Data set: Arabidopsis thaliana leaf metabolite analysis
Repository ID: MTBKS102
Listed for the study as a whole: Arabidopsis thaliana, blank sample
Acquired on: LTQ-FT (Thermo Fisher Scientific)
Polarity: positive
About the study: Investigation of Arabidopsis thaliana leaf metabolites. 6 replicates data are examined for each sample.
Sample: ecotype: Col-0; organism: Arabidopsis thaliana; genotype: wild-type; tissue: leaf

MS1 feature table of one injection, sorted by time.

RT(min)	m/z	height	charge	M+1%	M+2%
5.52	811.417	1.7e4	-	-	-
5.52	504.156	1.6e4	-	-	-
5.53	394.111	2.7e4	-	-	-
5.53	249.206	1.9e4	-	-	-
5.53	396.259	1.7e4	-	-	-
5.53	408.090	1.2e4	-	-	-
5.53	490.183	5.8e3	-	-	-
5.55	564.213	8.9e3	-	-	-
5.58	1102.699	3.2e4	1	39	-
5.58	953.419	1.0e4	-	-	-
5.58	308.003	8.9e3	-	-	-
5.60	810.916	3.6e4	-	-	-
5.60	380.032	1.5e4	-	-	-
5.60	311.995	1.4e4	-	-	-
5.60	497.058	8.4e3	-	-	-
5.63	325.113	1.8e4	-	-	-
5.69	1236.766	3.5e4	1	79	-
5.69	378.028	2.2e3	-	-	-
5.72	353.084	7.2e3	-	-	-
5.72	332.155	5.8e3	-	-	-
5.75	937.862	4.0e3	-	-	-
5.77	377.041	4.7e3	-	-	-
5.82	249.206	3.3e4	1	19	-
5.83	277.089	1.2e4	-	-	-
5.85	293.063	2.5e4	-	-	-
5.85	531.190	7.4e3	-	-	-
5.85	249.203	3.3e3	-	-	-
5.86	746.328	2.2e4	1	44	-
5.86	272.134	1.0e4	-	-	-
5.88	607.265	9.1e3	-	-	-
5.88	207.159	2.7e3	-	-	-
5.90	249.206	3.0e4	-	-	-
5.90	311.994	9.1e3	-	-	-
5.90	1123.623	5.5e3	-	-	-
5.94	458.187	1.7e4	-	-	-
6.00	527.158	1.9e4	-	-	-
6.00	504.192	1.8e4	-	-	-
6.00	704.213	1.3e4	-	-	-
6.00	533.155	1.2e4	-	-	-
6.00	723.194	1.0e4	-	-	-
6.02	707.221	2.9e4	-	-	-
6.03	702.266	1.5e4	-	-	-
6.03	875.271	1.3e4	-	-	-
6.05	786.182	3.7e4	1	29	-
6.05	739.159	1.4e4	-	-	-
6.08	249.207	7.9e3	-	-	-
6.08	609.290	7.6e3	-	-	-
6.08	609.263	6.5e3	-	-	-
6.10	249.206	2.9e4	-	-	-
6.10	427.076	8.8e3	-	-	-
6.10	325.115	6.5e3	-	-	-
6.14	376.042	7.7e3	-	-	-
6.22	560.079	3.3e4	-	-	-
6.24	1125.685	2.6e4	-	-	-
6.24	242.087	8.8e3	-	-	-
6.25	244.093	1.9e4	-	-	-
6.25	247.042	9.1e3	-	-	-
6.28	309.004	6.7e3	-	-	-
6.30	440.097	1.9e4	-	-	-
6.33	1118.722	2.3e4	-	-	-
6.34	311.995	1.7e4	-	-	-
6.37	309.999	3.2e4	-	-	-
6.40	276.003	3.2e4	-	-	-
6.42	939.164	4.2e4	-	-	-
6.43	913.064	4.2e4	-	-	-
6.43	557.130	3.7e4	-	-	-
6.43	897.086	2.6e4	-	-	-
6.45	460.038	4.1e4	-	-	-
6.45	249.206	3.2e4	-	-	-
6.46	376.040	3.9e4	-	-	-
6.46	396.055	2.2e4	-	-	-
6.46	380.081	9.1e3	-	-	-
6.53	613.159	2.5e4	-	-	-
6.53	1101.642	6.0e3	-	-	-
6.59	307.083	3.1e4	-	-	-
6.59	1146.752	1.3e4	-	-	-
6.60	953.434	1.5e4	-	-	-
6.60	307.996	6.6e3	-	-	-
6.63	236.184	2.2e4	-	-	-
6.63	378.039	1.3e4	-	-	-
6.69	236.184	1.8e4	-	-	-
6.69	306.997	1.4e4	-	-	-
6.71	811.918	1.0e4	-	-	-
6.71	607.265	8.1e3	-	-	-
6.78	377.041	1.8e4	-	-	-
6.78	441.019	1.3e4	-	-	-
6.80	609.263	9.0e3	-	-	-
6.80	610.294	5.1e3	-	-	-
6.83	249.206	2.3e4	-	-	-
6.83	348.024	1.1e4	-	-	-
6.86	810.889	4.4e3	-	-	-
6.88	380.032	3.1e4	-	-	-
6.88	611.288	8.8e3	-	-	-
6.88	1126.689	8.7e3	-	-	-
6.88	307.996	5.8e3	-	-	-
6.89	1140.655	3.2e4	-	-	-
6.89	311.995	2.6e4	-	-	-
6.91	236.185	6.6e3	-	-	-
6.97	249.206	2.7e4	-	-	-
6.97	235.178	1.5e4	-	-	-
6.97	609.263	6.9e3	-	-	-
6.97	821.404	6.9e3	-	-	-
7.01	376.042	1.4e4	-	-	-
7.06	311.001	1.3e4	-	-	-
7.08	1123.622	8.4e3	-	-	-
7.14	1146.754	1.5e4	-	-	-
7.14	307.996	6.9e3	-	-	-
7.15	1118.722	3.8e4	-	-	-
7.15	309.004	1.4e4	-	-	-
7.15	249.208	6.4e3	-	-	-
7.17	236.184	2.1e4	-	-	-
7.23	249.206	2.4e4	-	-	-
7.25	611.287	1.0e4	-	-	-
7.26	377.041	1.5e4	-	-	-
7.26	378.039	1.0e4	-	-	-
7.26	308.003	8.3e3	-	-	-
7.28	321.962	7.9e3	-	-	-
7.28	1147.760	3.8e3	-	-	-
7.29	348.024	9.1e3	-	-	-
7.31	293.008	6.2e3	-	-	-
7.34	811.920	1.9e4	-	-	-
7.34	1141.659	1.5e4	-	-	-
7.34	1120.728	1.1e4	-	-	-
7.34	271.188	6.1e3	-	-	-
7.41	309.999	4.0e4	-	-	-
7.43	236.184	1.9e4	-	-	-
7.45	311.995	2.1e4	-	-	-
7.45	378.028	4.9e3	-	-	-
7.46	321.962	1.1e4	-	-	-
7.52	236.184	2.3e4	-	-	-
7.52	376.042	1.6e4	-	-	-
7.52	540.612	6.2e3	-	-	-
7.54	810.383	5.7e3	-	-	-
7.58	308.002	3.0e4	-	-	-
7.58	249.208	4.6e3	-	-	-
7.68	344.083	5.7e3	-	-	-
7.75	249.206	2.5e4	-	-	-
7.80	376.042	1.3e4	-	-	-
7.80	306.997	1.2e4	-	-	-
7.80	311.001	1.1e4	-	-	-
7.80	441.019	9.7e3	-	-	-
7.82	307.996	5.6e3	-	-	-
7.83	540.612	6.9e3	-	-	-
7.88	611.288	8.5e3	-	-	-
7.88	1123.623	6.0e3	-	-	-
7.89	811.919	1.5e4	-	-	-
7.89	378.028	5.7e3	-	-	-
7.91	309.004	8.3e3	-	-	-
7.91	348.024	6.1e3	-	-	-
7.92	1146.753	9.4e3	-	-	-
7.92	324.207	6.1e3	-	-	-
7.95	249.206	2.2e4	-	-	-
7.97	306.997	9.5e3	-	-	-
7.99	810.386	9.2e3	-	-	-
7.99	376.031	4.7e3	-	-	-
8.08	236.184	2.5e4	-	-	-
8.08	379.038	1.2e4	-	-	-
8.09	1141.656	1.3e4	-	-	-
8.11	308.002	3.7e4	-	-	-
8.17	376.041	1.2e4	-	-	-
8.22	811.441	6.5e3	-	-	-
8.26	311.995	2.3e4	-	-	-
8.26	953.418	1.0e4	-	-	-
8.26	1126.685	9.4e3	-	-	-
8.26	1101.645	5.1e3	-	-	-
8.28	307.996	5.8e3	-	-	-
8.34	378.036	4.1e4	-	-	-
8.36	236.184	1.9e4	-	-	-
8.39	1141.658	1.3e4	-	-	-
8.39	1147.757	7.0e3	-	-	-
8.45	1124.627	9.7e3	-	-	-
8.45	424.106	7.3e3	-	-	-
8.45	810.386	5.6e3	-	-	-
8.45	609.264	5.4e3	-	-	-
8.53	309.992	7.5e3	-	-	-
8.54	309.004	1.0e4	-	-	-
8.54	1123.623	8.8e3	-	-	-
8.54	1101.642	5.7e3	-	-	-
8.57	309.998	4.0e4	1	23	-
8.64	249.206	2.0e4	-	-	-
8.64	310.000	1.2e4	-	-	-
8.64	810.887	7.2e3	-	-	-
8.65	236.184	1.9e4	-	-	-
8.71	540.611	6.6e3	-	-	-
8.73	1146.751	7.1e3	-	-	-
8.73	309.993	5.9e3	-	-	-
8.73	1101.642	5.5e3	-	-	-
8.78	307.995	5.0e3	-	-	-
8.78	378.028	2.6e3	-	-	-
8.81	249.207	1.7e4	-	-	-
8.82	236.184	2.2e4	-	-	-
8.82	309.004	9.8e3	-	-	-
8.84	309.998	3.8e4	-	-	-
8.84	249.206	1.9e4	-	-	-
8.85	425.105	6.7e3	-	-	-
8.88	441.066	8.2e3	-	-	-
8.88	311.996	7.3e3	-	-	-
8.92	1124.629	1.0e4	-	-	-
8.98	1146.753	6.5e3	-	-	-
9.01	377.041	1.6e4	-	-	-
